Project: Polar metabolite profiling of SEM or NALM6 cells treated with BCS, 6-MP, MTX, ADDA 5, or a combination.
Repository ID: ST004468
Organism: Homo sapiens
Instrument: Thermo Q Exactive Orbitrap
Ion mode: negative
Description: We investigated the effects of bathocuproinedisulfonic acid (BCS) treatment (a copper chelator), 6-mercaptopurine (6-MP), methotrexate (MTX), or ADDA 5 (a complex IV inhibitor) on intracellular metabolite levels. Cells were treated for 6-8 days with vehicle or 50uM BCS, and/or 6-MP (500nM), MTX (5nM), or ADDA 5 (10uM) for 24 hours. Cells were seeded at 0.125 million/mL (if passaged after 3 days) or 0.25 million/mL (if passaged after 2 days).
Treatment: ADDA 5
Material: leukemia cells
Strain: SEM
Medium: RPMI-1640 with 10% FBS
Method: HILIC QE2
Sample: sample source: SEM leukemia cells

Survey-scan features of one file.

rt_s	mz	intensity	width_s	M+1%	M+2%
141	204.078	2.7e5	6	-	-
141	338.100	2.3e5	5	-	-
141	428.056	2.1e5	4	-	-
141	255.114	1.9e5	6	-	-
142	503.981	4.0e5	3	26	-
142	458.067	3.6e5	5	26	-
142	255.060	2.3e5	5	-	-
143	236.003	3.3e6	4	10	5
143	199.976	2.4e6	10	-	-
143	192.013	2.4e6	6	-	-
143	115.078	2.2e6	4	-	-
143	94.981	2.0e6	22	-	-
143	277.029	1.9e6	4	14	6
143	126.997	1.4e6	10	-	-
143	279.992	1.3e6	3	-	-
143	141.984	1.0e6	9	-	-
143	129.057	6.6e5	6	-	-
143	177.032	4.4e5	7	-	-
143	128.994	3.8e5	9	-	-
143	176.036	3.8e5	4	-	-
143	115.005	3.8e5	6	-	-
143	135.031	3.1e5	31	-	-
143	206.005	3.0e5	4	-	-
143	111.010	2.9e5	25	-	-
143	117.021	2.9e5	27	-	-
143	157.088	2.3e5	19	-	-
143	206.058	2.1e5	7	-	-
144	518.052	1.9e6	3	25	-
144	334.051	7.7e5	4	14	-
144	560.993	7.3e5	4	28	6
144	561.149	4.6e5	3	26	-
144	253.047	2.8e5	3	-	-
144	396.034	2.2e5	4	-	-
144	134.050	4.2e5	13	-	-
144	137.062	3.6e5	13	-	-
147	475.111	3.6e6	4	24	5
147	107.062	2.8e6	7	-	-
147	133.042	1.3e6	10	-	-
147	166.071	1.2e6	15	-	-
147	222.982	1.1e6	3	-	-
147	279.992	7.1e5	3	-	-
147	253.047	6.5e5	4	-	-
147	159.069	4.3e5	7	-	-
147	333.092	2.5e5	4	-	-
147	116.027	2.1e5	4	-	-
149	122.037	1.6e6	6	-	-
149	148.053	1.6e6	6	-	-
149	132.058	1.5e6	7	7	-
149	121.053	1.4e6	6	-	-
149	145.053	1.2e6	4	-	-
149	134.038	1.2e6	6	17	-
149	131.038	1.1e6	6	-	-
149	163.064	1.0e6	6	-	-
149	137.037	1.0e6	13	-	-
149	257.981	9.7e5	3	14	6
149	394.965	9.6e5	9	-	-
149	125.037	9.1e5	6	-	-
149	111.021	9.0e5	6	-	-
149	175.063	7.1e5	6	-	-
149	167.047	6.9e5	13	-	-
149	118.043	6.6e5	6	-	-
149	122.026	6.1e5	16	-	-
149	171.069	6.1e5	7	-	-
149	123.021	6.0e5	7	-	-
149	157.053	5.9e5	6	-	-
149	152.048	5.9e5	6	-	-
149	112.042	5.9e5	10	-	-
149	150.068	5.6e5	32	-	-
149	119.026	5.5e5	13	-	-
149	164.047	5.3e5	6	-	-
149	147.069	5.2e5	6	-	-
149	150.032	5.0e5	6	-	-
149	161.048	5.0e5	6	-	-
149	166.063	4.8e5	6	-	-
149	162.068	4.8e5	31	-	-
149	149.048	4.7e5	6	-	-
149	139.052	4.6e5	12	-	-
149	179.058	4.4e5	6	-	-
149	160.053	3.9e5	13	-	-
149	177.079	3.8e5	6	-	-
149	140.048	3.8e5	6	-	-
149	138.032	3.7e5	6	-	-
149	187.063	3.7e5	9	-	-
149	178.063	3.7e5	6	-	-
149	120.022	3.6e5	13	-	-
149	146.037	3.5e5	6	-	-
149	260.992	3.4e5	4	-	-
149	189.079	3.4e5	7	-	-
149	126.032	3.4e5	4	-	-
149	173.048	3.1e5	7	-	-
149	202.074	3.0e5	7	-	-
149	147.031	2.8e5	34	-	-
149	138.068	2.7e5	6	-	-
149	191.058	2.7e5	7	-	-
149	160.064	2.7e5	6	-	-
149	205.074	2.7e5	6	-	-
149	140.037	2.7e5	9	-	-
149	141.032	2.6e5	6	-	-
149	176.048	2.5e5	6	-	-
149	144.058	2.5e5	6	-	-
149	177.043	2.4e5	6	-	-
149	162.032	2.4e5	6	-	-
149	138.987	2.4e5	9	-	-
149	193.074	2.3e5	6	-	-
149	135.067	2.3e5	9	-	-
149	155.047	2.3e5	6	-	-
149	180.042	2.1e5	6	-	-
149	127.016	2.1e5	6	-	-
149	168.042	2.0e5	4	-	-
149	151.064	2.0e5	6	-	-
149	174.068	1.9e5	31	-	-
149	139.016	1.9e5	7	-	-
149	203.058	1.9e5	6	-	-
149	198.079	1.8e5	6	-	-
152	166.055	2.6e5	10	-	-
153	364.061	2.5e6	3	-	-
153	306.985	1.8e6	3	-	-
153	333.014	1.7e6	3	-	-
153	222.982	1.5e6	3	8	-
153	147.058	1.2e6	10	-	-
153	255.233	1.1e6	3	-	-
153	135.052	1.1e6	6	-	-
153	661.057	8.7e5	3	32	-
153	172.992	8.7e5	6	-	-
153	135.099	8.3e5	13	-	-
153	515.981	8.1e5	3	22	-
153	242.013	6.9e5	3	11	-
153	117.047	6.8e5	6	-	-
153	591.159	6.3e5	3	30	11
153	155.001	6.2e5	4	-	-
153	350.975	5.7e5	3	15	-
153	461.041	5.6e5	3	-	-
153	247.073	5.1e5	3	-	-
153	203.003	5.0e5	6	-	-
153	290.990	4.8e5	3	-	-
153	497.093	4.7e5	3	24	-
153	150.045	4.6e5	6	-	-
153	846.592	4.4e5	6	-	-
153	272.050	4.3e5	3	13	-
153	183.996	4.3e5	6	-	-
153	253.047	4.2e5	4	-	-
153	337.991	4.2e5	3	13	13
153	766.544	4.1e5	6	-	-
153	335.017	3.7e5	3	-	-
153	490.881	3.7e5	4	-	-
153	293.176	3.5e5	3	-	-
153	279.992	3.3e5	4	-	-
153	108.066	3.1e5	6	-	-
153	332.006	2.9e5	4	-	-
153	278.013	2.9e5	4	-	-
153	259.033	2.8e5	3	-	-
153	167.084	2.7e5	9	-	-
153	620.042	2.6e5	4	29	-
153	349.009	2.4e5	4	-	-
153	205.062	2.2e5	6	-	-
153	364.987	2.0e5	6	-	-
153	260.050	2.0e5	5	-	-
153	108.046	1.9e5	16	-	-
153	347.035	1.9e5	4	-	-
153	336.977	1.9e5	4	-	-
153	172.053	1.8e5	15	-	-
159	820.574	7.3e5	6	-	-
159	219.078	4.5e5	34	-	-
159	135.063	4.3e5	6	-	-
159	242.177	3.3e5	4	-	-
159	272.050	3.3e5	4	18	-
159	870.592	2.8e5	4	-	-
160	364.061	2.7e6	4	18	4
160	222.982	2.1e6	3	10	4
160	226.019	1.8e6	4	-	-
160	515.981	9.1e5	3	19	10
160	413.942	9.0e5	4	-	-
160	122.008	8.9e5	6	-	-
160	446.971	8.8e5	4	-	-
160	461.041	8.4e5	4	21	-
160	161.991	7.1e5	6	-	-
160	306.985	7.0e5	4	-	-
160	490.881	5.8e5	4	-	-
160	302.061	5.6e5	4	16	-
160	136.995	5.5e5	6	-	-
160	204.079	5.2e5	7	-	-
160	547.964	4.9e5	4	-	-
160	247.073	4.8e5	4	17	-
160	138.003	4.1e5	13	-	-
160	407.002	4.0e5	3	-	-
160	220.019	3.9e5	4	-	-
160	646.987	3.9e5	4	36	14
160	338.100	3.6e5	4	-	-
160	426.955	3.6e5	4	18	-
160	90.010	3.6e5	4	-	-
160	397.947	3.5e5	3	-	-
160	410.960	3.4e5	4	21	-
160	120.022	3.3e5	6	-	-
160	522.082	3.3e5	3	-	-
160	552.093	3.2e5	3	21	-
160	168.014	3.2e5	49	-	-
160	261.937	3.1e5	3	-	-
160	260.050	2.8e5	3	-	-
160	290.060	2.4e5	3	18	-
160	118.031	2.3e5	6	-	-
160	277.083	2.2e5	4	-	-
160	503.982	2.2e5	4	-	-
160	210.024	2.0e5	7	-	-
162	73.017	4.3e5	7	-	-
165	222.982	3.3e6	3	9	5
165	170.003	2.8e6	16	9	29
165	155.987	1.9e6	6	-	-
165	94.981	1.8e6	4	-	-
165	446.971	9.1e5	4	-	-
165	475.111	7.3e5	3	-	-
165	107.062	7.2e5	6	-	-
165	461.041	7.2e5	3	-	-
165	157.984	6.4e5	6	-	-
165	310.003	4.9e5	4	9	-
165	83.014	4.6e5	4	-	-
165	105.047	4.2e5	6	-	-
165	346.051	3.8e5	4	-	-
165	236.003	3.4e5	4	-	-
165	220.019	3.4e5	4	-	-
165	144.031	2.9e5	4	-	-
165	112.042	2.8e5	6	-	-
165	548.061	2.0e5	4	-	-
165	101.061	2.0e5	7	-	-
165	94.030	1.9e5	4	-	-
165	192.068	1.9e5	9	-	-
168	126.013	5.7e5	16	14	-
168	261.937	3.1e5	12	7	-
169	222.982	1.4e6	3	8	-
171	76.988	2.7e5	7	-	-
172	222.982	1.7e6	3	-	-
172	237.052	1.1e6	3	11	-
172	338.100	3.4e5	12	18	-
172	310.003	2.1e5	3	-	-
172	220.019	1.9e5	3	-	-
177	152.048	2.3e5	22	-	-
178	80.965	2.8e6	15	-	-
178	98.025	4.5e5	19	-	-
178	85.004	3.5e5	16	-	-
178	74.025	2.8e5	15	-	-
178	91.022	2.3e5	13	-	-
178	96.009	2.2e5	21	-	-
178	101.061	1.9e5	7	-	-
180	169.993	3.6e6	12	-	-
180	94.981	2.8e6	7	-	-
180	237.052	1.4e6	4	13	-
180	87.009	7.4e5	7	-	-
180	111.010	7.0e5	7	-	-
180	100.040	5.8e5	7	-	-
180	81.046	4.7e5	15	-	-
180	95.025	4.4e5	22	-	-
180	181.063	4.3e5	16	-	-
180	105.020	3.1e5	13	-	-
180	89.024	3.1e5	13	-	-
180	99.009	2.8e5	15	-	-
180	84.009	2.7e5	7	-	-
180	76.970	2.6e5	7	-	-
180	96.960	2.0e5	13	-	-
180	116.037	1.9e5	12	-	-
180	153.068	1.9e5	19	-	-
181	366.970	3.6e6	3	14	9
181	150.003	3.0e6	9	-	-
181	164.990	2.5e6	13	-	-
181	446.971	2.0e6	5	18	6
181	490.881	1.9e6	3	15	22
181	147.021	1.4e6	13	-	-
181	413.942	1.4e6	3	13	11
181	122.008	1.3e6	9	-	-
181	379.007	1.1e6	3	16	13
181	322.980	1.1e6	3	9	9
181	161.991	1.0e6	13	-	-
181	442.932	9.6e5	3	16	-
181	255.233	9.3e5	3	-	-
181	407.002	9.2e5	3	17	7
181	136.995	7.6e5	12	-	-
181	306.985	7.3e5	3	-	-
181	381.970	6.9e5	3	-	-
181	353.049	6.7e5	3	21	1
181	220.019	5.8e5	3	-	-
181	339.029	5.7e5	6	21	2
181	209.057	5.2e5	12	-	-
181	533.992	5.1e5	4	22	-
181	461.041	5.0e5	5	-	-
181	82.041	4.8e5	34	-	-
181	522.082	4.6e5	3	24	-
181	259.984	4.0e5	3	-	-
181	242.177	3.9e5	3	-	-
181	229.959	3.8e5	3	-	-
181	512.062	3.4e5	4	21	-
181	272.050	2.9e5	3	-	-
181	299.041	2.9e5	3	23	-
181	118.031	2.8e5	10	-	-
181	265.029	2.5e5	3	-	-
181	548.062	2.5e5	6	-	-
181	236.003	2.3e5	4	-	-
181	515.981	2.3e5	4	-	-
181	552.093	2.3e5	3	-	-
181	354.029	2.2e5	3	5	-
181	274.003	2.2e5	4	-	-
181	120.011	2.1e5	10	-	-
181	277.029	2.0e5	4	4	-
181	577.089	2.0e5	4	15	-
181	750.549	1.9e5	18	-	-
181	526.131	1.9e5	4	-	-
184	222.982	3.4e6	3	8	-
184	366.970	2.2e6	6	-	-
184	121.031	1.7e6	13	5	-
184	446.971	1.3e6	3	-	-
184	237.052	1.1e6	3	-	-
184	339.029	5.9e5	6	-	-
184	442.932	5.2e5	6	-	-
184	407.002	5.1e5	6	-	-
184	413.942	4.7e5	3	-	-
184	220.019	3.3e5	3	-	-
184	461.041	3.0e5	3	-	-
184	106.997	1.9e5	4	-	-
184	368.965	1.9e5	6	6	-
186	129.021	5.2e5	13	-	-
187	397.947	2.6e6	6	15	-
187	490.881	1.3e6	6	18	23
187	322.980	5.8e5	6	-	-
187	259.984	4.5e5	3	-	-
187	229.959	3.1e5	6	-	-
187	545.044	2.4e5	3	-	-
187	256.046	2.4e5	3	-	-
192	222.982	3.4e6	3	7	4
192	490.881	2.5e6	3	17	21
192	198.991	1.9e6	15	-	-
192	366.970	1.6e6	3	-	-
192	446.971	1.4e6	3	-	-
192	259.984	1.4e6	3	-	-
192	199.983	1.1e6	15	-	-
192	322.980	1.0e6	3	-	-
192	442.932	8.6e5	3	-	-
192	130.042	7.6e5	18	-	-
192	122.008	7.6e5	12	-	-
192	413.942	5.5e5	3	-	-
192	256.046	5.3e5	3	-	-
192	157.053	5.0e5	7	-	-
192	364.061	5.0e5	6	24	-
192	379.006	4.9e5	3	-	-
192	407.002	4.8e5	3	-	-
192	564.004	4.7e5	3	19	-
192	237.052	4.7e5	9	-	-
192	159.069	4.1e5	6	-	-
192	392.986	3.9e5	3	-	-
192	260.993	3.8e5	3	-	-
192	220.019	3.7e5	3	-	-
192	73.017	3.7e5	6	-	-
192	545.044	3.5e5	3	21	-
192	179.047	3.4e5	10	-	-
192	340.014	3.4e5	3	3	-
192	202.037	3.1e5	12	-	-
192	76.988	3.0e5	7	-	-
192	90.010	2.8e5	9	-	-
192	307.989	2.8e5	3	-	-
192	144.058	2.8e5	9	-	-
192	522.853	2.7e5	3	3	-
192	462.900	2.7e5	3	-	-
192	151.995	2.6e5	9	-	-
192	172.064	2.2e5	7	-	-
192	242.177	2.2e5	7	-	-
192	443.095	2.2e5	13	-	-
192	186.079	2.1e5	9	-	-
192	461.041	2.1e5	3	-	-
192	161.048	2.0e5	40	-	-
192	266.013	2.0e5	3	-	-
192	219.042	1.9e5	13	-	-
192	206.094	1.9e5	31	-	-
196	378.988	3.1e6	4	18	-
196	338.958	1.9e6	3	-	-
196	126.970	1.6e6	7	-	-
196	306.985	1.5e6	3	-	-
196	147.031	2.4e5	13	-	-
196	293.968	2.4e5	3	-	-
196	294.960	2.3e5	3	-	-
196	91.022	2.2e5	10	-	-
198	80.965	3.1e6	15	-	-
198	94.981	2.0e6	10	-	-
198	107.037	5.8e5	12	-	-
198	98.025	4.9e5	10	-	-
198	87.009	3.4e5	13	-	-
198	99.020	3.0e5	16	-	-
198	75.009	3.0e5	13	-	-
198	74.025	2.8e5	13	-	-
198	97.041	2.6e5	16	-	-
198	88.004	2.6e5	7	-	-
198	96.009	2.6e5	10	-	-
198	76.970	2.2e5	9	-	-
198	114.021	2.0e5	16	-	-
198	83.014	1.9e5	9	-	-
199	378.988	3.4e6	5	16	4
199	366.980	2.0e6	5	-	-
199	259.984	1.6e6	3	-	-
199	397.947	1.2e6	3	-	-
199	322.981	1.2e6	2	15	-
199	461.908	6.5e5	5	-	-
199	442.932	3.3e5	6	-	-
199	107.026	3.2e5	9	-	-
199	223.986	2.2e5	3	-	-
199	108.005	2.1e5	13	-	-
